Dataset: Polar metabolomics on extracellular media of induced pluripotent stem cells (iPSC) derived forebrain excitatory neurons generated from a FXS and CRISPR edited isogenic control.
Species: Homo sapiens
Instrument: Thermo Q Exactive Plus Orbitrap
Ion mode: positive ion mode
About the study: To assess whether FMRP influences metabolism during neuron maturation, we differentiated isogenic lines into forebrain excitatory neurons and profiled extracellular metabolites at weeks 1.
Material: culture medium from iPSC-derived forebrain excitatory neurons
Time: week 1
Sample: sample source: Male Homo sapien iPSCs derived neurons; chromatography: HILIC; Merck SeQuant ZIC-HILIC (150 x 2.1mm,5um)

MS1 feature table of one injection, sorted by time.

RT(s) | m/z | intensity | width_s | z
366 | 406.167 | 2.2e5 | 23 | -
366 | 389.131 | 2.2e5 | 13 | -
366 | 418.112 | 2.0e5 | 14 | -
366 | 99.056 | 1.9e5 | 39 | -
366 | 131.162 | 1.7e5 | 29 | -
366 | 118.082 | 1.2e5 | 12 | -
366 | 200.128 | 1.2e5 | 22 | -
366 | 148.043 | 1.2e5 | 20 | -
366 | 754.237 | 8.1e4 | 7 | -
366 | 284.071 | 7.4e4 | 19 | -
366 | 106.053 | 7.1e4 | 26 | -
366 | 234.149 | 6.7e4 | 23 | -
366 | 170.129 | 6.0e4 | 25 | -
366 | 93.045 | 5.9e4 | 10 | -
366 | 460.149 | 5.8e4 | 9 | -
366 | 169.108 | 5.5e4 | 25 | -
366 | 109.102 | 5.0e4 | 12 | -
366 | 259.190 | 4.7e4 | 19 | -
368 | 111.056 | 4.3e5 | 27 | -
368 | 111.092 | 4.0e5 | 36 | -
368 | 109.076 | 2.7e5 | 39 | -
368 | 157.076 | 2.6e5 | 27 | -
368 | 158.096 | 2.1e5 | 64 | -
368 | 513.209 | 1.9e5 | 10 | -
368 | 153.102 | 1.7e5 | 46 | -
368 | 114.066 | 1.6e5 | 33 | -
368 | 125.108 | 1.5e5 | 43 | -
368 | 141.102 | 1.5e5 | 42 | -
368 | 135.092 | 1.4e5 | 35 | -
368 | 121.040 | 1.3e5 | 13 | -
368 | 220.133 | 1.1e5 | 39 | -
368 | 97.040 | 5.2e4 | 22 | -
368 | 177.113 | 4.9e4 | 19 | -
369 | 86.061 | 2.6e5 | 43 | -
369 | 202.180 | 2.2e5 | 43 | -
369 | 156.991 | 1.8e5 | 43 | -
369 | 74.061 | 1.5e5 | 50 | -
369 | 158.154 | 1.3e5 | 47 | -
369 | 138.055 | 1.2e5 | 22 | -
369 | 133.076 | 1.2e5 | 37 | -
369 | 244.118 | 8.2e4 | 22 | -
369 | 210.112 | 8.0e4 | 29 | -
369 | 120.102 | 7.3e4 | 37 | -
369 | 108.081 | 5.2e4 | 22 | -
369 | 298.154 | 4.8e4 | 19 | -
369 | 388.341 | 4.7e4 | 14 | -
369 | 206.067 | 3.6e4 | 16 | -
371 | 160.097 | 2.1e5 | 16 | -
371 | 151.098 | 1.1e5 | 35 | -
371 | 196.097 | 1.1e5 | 26 | -
371 | 172.097 | 9.9e4 | 35 | -
371 | 423.183 | 8.0e4 | 17 | -
371 | 114.128 | 6.0e4 | 27 | -
371 | 114.055 | 5.4e4 | 26 | -
372 | 169.076 | 4.3e5 | 29 | -
372 | 112.051 | 3.0e5 | 17 | -
372 | 132.121 | 2.1e5 | 29 | -
372 | 175.087 | 1.6e5 | 33 | -
372 | 137.082 | 1.4e5 | 17 | -
372 | 266.074 | 1.2e5 | 14 | -
372 | 99.092 | 1.1e5 | 27 | -
372 | 118.082 | 1.1e5 | 13 | -
372 | 324.103 | 1.0e5 | 13 | -
372 | 187.108 | 9.9e4 | 19 | -
372 | 129.066 | 9.4e4 | 30 | -
372 | 222.112 | 9.3e4 | 16 | -
372 | 184.072 | 8.1e4 | 19 | -
372 | 150.103 | 6.9e4 | 27 | -
372 | 129.139 | 6.9e4 | 23 | -
372 | 244.093 | 5.5e4 | 7 | -
372 | 279.093 | 4.3e4 | 9 | -
374 | 144.982 | 4.2e5 | 35 | -
374 | 131.086 | 2.9e5 | 55 | -
374 | 183.092 | 2.8e5 | 35 | -
374 | 168.138 | 2.6e5 | 57 | -
374 | 206.025 | 2.0e5 | 43 | -
374 | 173.071 | 1.9e5 | 32 | -
374 | 226.107 | 1.5e5 | 22 | -
374 | 145.076 | 1.3e5 | 32 | -
374 | 163.098 | 1.1e5 | 37 | -
374 | 470.144 | 9.9e4 | 20 | -
374 | 428.149 | 9.6e4 | 25 | -
374 | 87.056 | 8.8e4 | 36 | -
374 | 232.040 | 8.7e4 | 33 | -
374 | 212.087 | 7.2e4 | 10 | -
374 | 160.060 | 6.6e4 | 10 | -
374 | 167.082 | 6.4e4 | 23 | -
374 | 323.062 | 4.6e4 | 12 | -
374 | 191.093 | 4.2e4 | 13 | -
374 | 176.066 | 3.5e4 | 9 | -
375 | 123.055 | 3.1e5 | 32 | -
375 | 146.081 | 1.6e5 | 46 | -
375 | 168.150 | 1.5e5 | 33 | -
375 | 141.051 | 1.1e5 | 37 | -
375 | 105.074 | 7.3e4 | 33 | -
375 | 169.097 | 7.1e4 | 36 | -
375 | 144.927 | 6.4e4 | 19 | -
375 | 284.197 | 6.2e4 | 22 | -
375 | 133.079 | 5.7e4 | 12 | -
375 | 193.108 | 5.6e4 | 13 | -
